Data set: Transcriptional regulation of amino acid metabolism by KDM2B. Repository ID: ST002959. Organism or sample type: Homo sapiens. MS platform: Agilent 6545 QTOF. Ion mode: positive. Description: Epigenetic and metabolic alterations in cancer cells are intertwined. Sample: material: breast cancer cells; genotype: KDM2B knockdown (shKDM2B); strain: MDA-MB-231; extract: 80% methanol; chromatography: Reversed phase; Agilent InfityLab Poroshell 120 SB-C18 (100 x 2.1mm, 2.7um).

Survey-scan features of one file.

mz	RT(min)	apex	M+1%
229.1538	1.75	2.6e5	-
199.1798	1.75	2.6e5	-
191.1455	1.75	2.6e5	-
500.1534	1.75	2.0e5	-
231.0966	1.75	2.0e5	-
374.0351	1.75	1.9e5	-
286.1388	1.75	1.7e5	-
155.1062	1.75	1.4e5	-
241.0789	1.76	9.5e5	9
169.0349	1.76	4.9e5	-
365.1119	1.76	3.1e5	-
87.0808	1.76	2.4e5	-
608.0866	1.76	1.5e5	-
188.0345	1.77	1.3e6	-
196.1803	1.77	2.8e5	-
175.0896	1.78	1.2e6	-
225.6220	1.78	4.4e5	-
264.1546	1.78	3.1e5	-
450.2364	1.78	2.9e5	-
180.0683	1.79	1.4e6	-
236.9972	1.80	1.1e6	-
322.1054	1.80	9.6e5	10
247.1282	1.80	8.7e5	10
189.1226	1.80	7.2e5	-
250.0369	1.80	7.2e5	-
366.0957	1.80	5.3e5	13
233.1124	1.80	4.8e5	-
201.0861	1.80	4.2e5	-
224.6144	1.80	3.6e5	-
205.9870	1.80	2.0e5	-
198.0965	1.80	1.7e5	-
147.0284	1.82	1.3e6	-
139.0023	1.82	1.1e6	-
405.2080	1.82	8.1e5	16
407.0419	1.82	7.2e5	15
160.1438	1.82	6.1e5	-
157.0128	1.82	5.6e5	-
117.1022	1.82	5.5e5	-
344.0905	1.82	4.3e5	13
111.0076	1.82	4.3e5	-
230.9893	1.82	4.0e5	-
292.9589	1.82	3.1e5	10
429.0239	1.82	2.7e5	-
509.1537	1.82	2.6e5	16
255.0804	1.82	2.5e5	27
276.9857	1.82	2.1e5	-
422.0344	1.82	1.6e5	-
466.2326	1.82	1.5e5	-
323.9763	1.82	1.5e5	-
437.9721	1.82	1.5e5	-
291.9505	1.83	5.5e5	-
238.0910	1.83	2.0e5	-
304.1129	1.84	3.9e5	13
175.0893	1.85	1.2e6	-
267.1002	1.85	7.9e5	-
291.0816	1.85	3.4e5	11
110.0601	1.85	2.5e5	-
245.0758	1.85	2.4e5	-
208.0632	1.85	2.4e5	-
483.9903	1.85	1.7e5	-
248.1483	1.86	6.6e5	-
606.9187	1.86	6.6e5	-
155.0812	1.86	5.0e5	-
152.9686	1.86	2.1e5	-
615.9705	1.86	1.5e5	-
436.1483	1.89	4.4e5	16
303.1837	1.89	2.5e5	-
187.0073	1.89	2.1e5	-
134.0598	1.90	5.7e5	-
154.0859	1.90	4.5e5	-
209.0960	1.90	2.6e5	-
161.9690	1.90	2.3e5	-
195.0807	1.90	1.6e5	-
175.9847	1.91	3.5e5	-
278.5718	1.91	2.7e5	-
111.0441	1.91	1.8e5	-
590.4768	1.91	1.6e5	34
328.1053	1.92	1.0e6	13
310.0947	1.92	7.5e5	14
186.0578	1.92	4.8e5	-
129.1022	1.92	4.1e5	-
158.1535	1.92	3.0e5	-
202.1793	1.92	2.8e5	-
348.0690	1.92	1.7e5	-
423.1174	1.93	1.8e5	-
96.0423	1.94	7.7e5	-
107.0703	1.94	3.3e5	-
205.0026	1.94	1.9e5	-
89.0793	1.94	1.8e5	-
215.1384	1.94	1.4e5	-
314.0835	1.96	9.8e5	9
174.0132	1.97	5.1e5	-
262.0004	1.97	2.5e5	-
246.0275	1.97	1.8e5	-
360.1394	1.97	1.7e5	-
348.9871	1.97	1.6e5	-
393.9856	1.97	1.5e5	-
175.1073	1.98	1.2e6	8
229.9737	1.98	1.2e6	7
260.9920	1.98	1.1e6	-
303.0556	1.98	4.7e5	-
359.0160	1.98	4.4e5	16
797.2425	1.98	4.1e5	40
410.1163	1.98	3.4e5	20
358.0084	1.98	2.2e5	-
315.0108	1.98	2.0e5	-
390.0343	1.98	1.6e5	-
113.0597	1.98	1.6e5	-
404.0138	1.99	3.4e5	-
343.0439	1.99	2.1e5	-
190.1066	1.99	2.0e5	-
141.0906	1.99	1.8e5	-
689.9548	1.99	1.6e5	47
246.9765	1.99	1.5e5	-
274.9713	2.00	4.4e5	-
192.0320	2.00	4.3e5	-
209.1384	2.00	4.2e5	18
139.0498	2.00	2.9e5	-
523.9974	2.00	2.8e5	17
417.2700	2.00	1.5e5	-
184.0575	2.01	7.8e5	-
144.0651	2.01	4.5e5	-
446.0833	2.01	4.1e5	-
204.1339	2.01	3.8e5	-
440.0952	2.01	3.0e5	-
291.1174	2.01	1.8e5	-
208.0632	2.02	4.8e5	-
181.0526	2.02	1.8e5	-
312.0673	2.04	1.4e6	10
178.0858	2.05	2.3e5	-
380.1111	2.07	5.6e5	15
148.0599	2.08	1.2e6	-
228.0262	2.08	1.2e6	9
334.0417	2.08	7.9e5	32
184.0729	2.08	6.5e5	-
639.6143	2.08	3.9e5	73
104.0707	2.08	3.3e5	-
173.0284	2.08	2.9e5	-
322.1058	2.08	2.4e5	-
324.0850	2.08	2.1e5	-
651.1070	2.08	2.1e5	38
288.9870	2.08	1.8e5	-
289.9955	2.08	1.7e5	-
339.0563	2.08	1.5e5	-
206.0478	2.08	1.5e5	-
338.1007	2.09	6.1e5	-
667.0775	2.09	5.5e5	23
309.0933	2.09	4.1e5	-
340.0794	2.09	3.6e5	-
333.5374	2.09	2.9e5	-
919.2343	2.09	2.8e5	95
379.1344	2.09	2.8e5	-
310.0858	2.09	2.4e5	-
276.1175	2.09	2.4e5	-
323.0895	2.09	2.3e5	-
306.1292	2.09	2.1e5	-
484.1167	2.09	1.9e5	20
251.1233	2.09	1.8e5	-
297.1083	2.09	1.8e5	-
490.2253	2.09	1.5e5	-
153.0404	2.11	6.0e5	-
267.0583	2.11	5.9e5	-
666.0686	2.11	5.4e5	-
429.1169	2.11	5.3e5	53
335.0416	2.11	3.8e5	22
248.1485	2.11	3.1e5	-
587.0359	2.11	3.0e5	39
241.1536	2.11	2.0e5	-
158.0960	2.11	1.5e5	-
326.0557	2.12	4.3e5	35
364.1165	2.12	3.1e5	-
124.0390	2.12	1.5e5	-
408.1973	2.13	8.7e5	21
248.0308	2.13	4.6e5	-
266.0418	2.13	2.4e5	-
280.0575	2.14	1.6e5	-
191.9714	2.15	3.4e5	-
181.9868	2.16	1.1e6	-
136.9528	2.16	3.8e5	-
348.1396	2.16	3.4e5	15
232.0245	2.16	2.8e5	-
119.0855	2.18	3.8e5	-
301.0516	2.18	3.5e5	7
304.0650	2.18	2.7e5	-
85.0288	2.18	2.5e5	-
267.1440	2.19	1.2e6	-
303.1842	2.19	9.7e5	13
437.1325	2.19	5.5e5	16
295.0947	2.20	2.3e5	11
205.1176	2.20	1.5e5	-
249.0534	2.20	1.4e5	-
120.9807	2.21	4.1e5	-
194.1171	2.21	3.8e5	-
277.0841	2.21	1.9e5	-
118.0862	2.22	9.0e5	-
89.0713	2.22	2.9e5	-
185.1641	2.25	9.0e5	-
157.1220	2.25	1.7e5	-
305.0974	2.26	5.8e5	13
198.2085	2.26	4.8e5	-
266.0327	2.26	4.5e5	14
503.1505	2.26	3.7e5	33
269.1598	2.26	2.9e5	14
191.1456	2.26	2.4e5	-
290.1341	2.26	2.3e5	-
271.9764	2.26	1.5e5	-
282.0054	2.27	6.6e5	11
342.0719	2.27	4.5e5	13
208.0632	2.27	3.6e5	-
486.1713	2.27	2.6e5	18
241.1538	2.27	2.3e5	19
279.0998	2.27	2.2e5	-
221.0914	2.27	2.1e5	-
689.0751	2.27	1.7e5	26
453.0497	2.27	1.4e5	-
121.0647	2.28	6.4e5	-
430.4433	2.28	6.2e5	-
313.0238	2.28	5.8e5	17
220.0363	2.28	4.6e5	-
226.0446	2.28	3.3e5	-
462.0712	2.28	3.2e5	45
227.1381	2.28	2.7e5	-
109.0649	2.28	2.1e5	-
375.2228	2.28	1.4e5	-
318.0541	2.29	5.4e5	11
407.1095	2.29	3.0e5	21
107.0491	2.29	2.6e5	-
423.1055	2.29	1.9e5	-
415.1391	2.29	1.9e5	-
299.0076	2.29	1.6e5	-
280.9974	2.29	1.5e5	-
129.0909	2.29	1.4e5	-
477.1463	2.30	6.3e5	20
262.0370	2.30	3.2e5	-
189.1229	2.30	2.3e5	-
334.0287	2.30	1.5e5	-
131.9611	2.30	1.5e5	-
247.1283	2.33	3.4e5	-
352.1164	2.34	4.5e5	17
360.0825	2.34	4.5e5	11
775.2101	2.34	4.2e5	34
90.0553	2.36	1.2e6	-
177.1227	2.36	6.6e5	-
143.1063	2.36	1.5e5	-
123.0552	2.38	1.2e6	-
154.0470	2.38	6.6e5	-
259.0917	2.38	2.2e5	-
190.9994	2.41	1.5e5	-
515.1102	2.42	2.7e5	19
133.0791	2.44	9.5e5	-
233.1128	2.45	3.2e5	-
148.9756	2.45	2.0e5	-
102.9704	2.46	5.4e5	-
120.9807	2.47	4.4e5	-
159.9687	2.48	2.6e5	-
219.1334	2.50	2.5e5	-
322.1056	2.51	1.1e6	-
247.1282	2.51	6.6e5	11
180.1013	2.51	4.8e5	-
260.1598	2.51	3.5e5	-
237.0862	2.51	3.4e5	15
143.0811	2.51	1.8e5	-
156.0650	2.51	1.6e5	-
323.0897	2.52	3.4e5	-
157.1220	2.53	1.7e5	-
267.2673	2.53	1.7e5	-
311.1231	2.54	3.6e5	14
149.0118	2.54	2.3e5	-
263.0446	2.55	7.2e5	-
285.1775	2.55	4.8e5	-
277.0232	2.55	3.3e5	-
447.2008	2.55	2.4e5	-
184.0727	2.55	1.8e5	-
143.1064	2.55	1.8e5	-
232.0258	2.56	5.6e5	-
115.0753	2.56	5.0e5	-
362.1121	2.56	3.4e5	-
363.1204	2.56	1.9e5	-
351.1752	2.56	1.5e5	-
109.1013	2.56	1.5e5	-
249.0286	2.56	1.5e5	-
220.0807	2.58	3.7e5	-
177.1594	2.58	2.0e5	-
234.0265	2.58	1.8e5	-
216.0538	2.58	1.8e5	-
278.1241	2.59	2.2e5	-
162.9683	2.60	3.2e5	-
192.0860	2.61	4.3e5	-
362.1543	2.62	2.0e5	-
193.9866	2.63	2.8e5	-
149.9606	2.65	9.9e5	-
177.9555	2.65	6.1e5	-
314.0906	2.65	2.7e5	13
455.0887	2.65	1.9e5	14
180.0861	2.65	1.8e5	-
371.6038	2.65	1.7e5	-
143.9585	2.65	1.5e5	-
233.1489	2.66	7.6e5	12
167.9712	2.66	5.4e5	-
90.9480	2.66	3.1e5	-
152.9688	2.66	1.8e5	-
207.9657	2.66	1.4e5	-
294.0996	2.67	3.0e5	-
113.0345	2.67	1.8e5	-
464.3719	2.67	1.7e5	35
104.1071	2.68	3.2e5	-
435.2071	2.70	1.8e5	-
277.0232	2.72	4.0e5	-
234.0264	2.72	2.1e5	-
249.0286	2.72	1.6e5	-
263.0446	2.73	9.3e5	9
364.1162	2.73	3.1e5	-
347.1479	2.73	1.9e5	-
432.2373	2.73	1.5e5	-
232.0257	2.74	6.5e5	-
362.1119	2.74	4.8e5	-
285.1774	2.74	3.6e5	-
363.1213	2.74	3.0e5	-
216.0537	2.74	2.4e5	-
447.2004	2.74	2.4e5	-
448.2082	2.74	2.1e5	-
235.1686	2.74	2.0e5	-
639.0962	2.74	1.6e5	-
483.1785	2.74	1.5e5	-
578.2958	2.74	1.5e5	-
402.0934	2.75	4.1e5	-
177.1594	2.76	1.9e5	-
254.1014	2.76	1.5e5	-
148.9756	2.77	1.8e5	-
95.0858	2.78	2.0e5	-
223.9789	2.82	1.2e6	-
481.1047	2.82	2.1e5	17
107.0524	2.83	8.3e5	-
237.9946	2.83	2.6e5	-
288.0639	2.85	6.4e5	10
84.9602	2.85	2.8e5	-
104.0707	2.85	2.4e5	-
362.0851	2.87	3.4e5	13
322.1054	2.90	9.8e5	12
191.1385	2.90	4.2e5	-
152.0563	2.91	9.5e5	-
104.1072	2.91	2.9e5	-
261.1439	2.93	4.7e5	-
324.0674	2.93	1.6e5	-
552.1787	2.94	1.7e5	18
559.1503	2.95	3.9e5	27
400.0306	2.95	2.8e5	12
313.0941	2.95	2.2e5	-
369.0120	2.95	2.0e5	16
307.0428	2.95	1.8e5	-
666.1303	2.95	1.8e5	35
237.0864	2.96	3.0e5	13
340.1416	2.96	2.2e5	12
445.1822	2.96	1.8e5	-
160.0752	2.97	5.4e5	-
177.1018	2.97	3.9e5	-
161.9808	2.99	2.8e5	-
131.0700	2.99	1.5e5	-
86.0969	3.00	5.5e5	-
203.1382	3.01	4.5e5	-
249.0535	3.01	1.9e5	-
221.0916	3.02	6.3e5	12
162.9683	3.02	1.8e5	-
150.9685	3.03	1.3e6	-
276.1436	3.03	4.3e5	-
330.0587	3.05	2.8e5	-
337.0802	3.05	2.8e5	11
307.0821	3.05	1.5e5	-
209.1260	3.07	2.6e5	24
162.0580	3.11	7.5e5	-
362.1012	3.12	5.4e5	18
239.1056	3.14	1.7e5	15
216.0294	3.14	1.4e5	-
261.1438	3.15	1.3e6	-
104.9635	3.15	8.0e5	-
262.1644	3.17	3.8e5	10
191.1457	3.17	2.2e5	-
124.0392	3.17	1.7e5	-
189.1228	3.18	2.2e5	-
247.1281	3.18	1.9e5	-
152.0702	3.19	2.7e5	-
164.0914	3.21	1.6e5	-
104.1072	3.23	3.4e5	-
101.0599	3.23	3.1e5	-
209.9814	3.25	2.8e5	-
270.1441	3.25	2.7e5	14
86.0969	3.26	3.3e5	-
203.1383	3.27	1.3e6	-
204.0862	3.27	2.1e5	-
373.2074	3.27	1.4e5	-
469.1056	3.29	2.6e5	22
144.0651	3.30	4.0e5	-
244.6442	3.30	1.7e5	-
200.0910	3.32	2.6e5	-
328.1491	3.32	2.0e5	-
263.1597	3.32	2.0e5	-
218.1019	3.32	1.7e5	-
253.1174	3.32	1.5e5	15
499.1151	3.33	3.4e5	17
193.9866	3.36	2.7e5	-
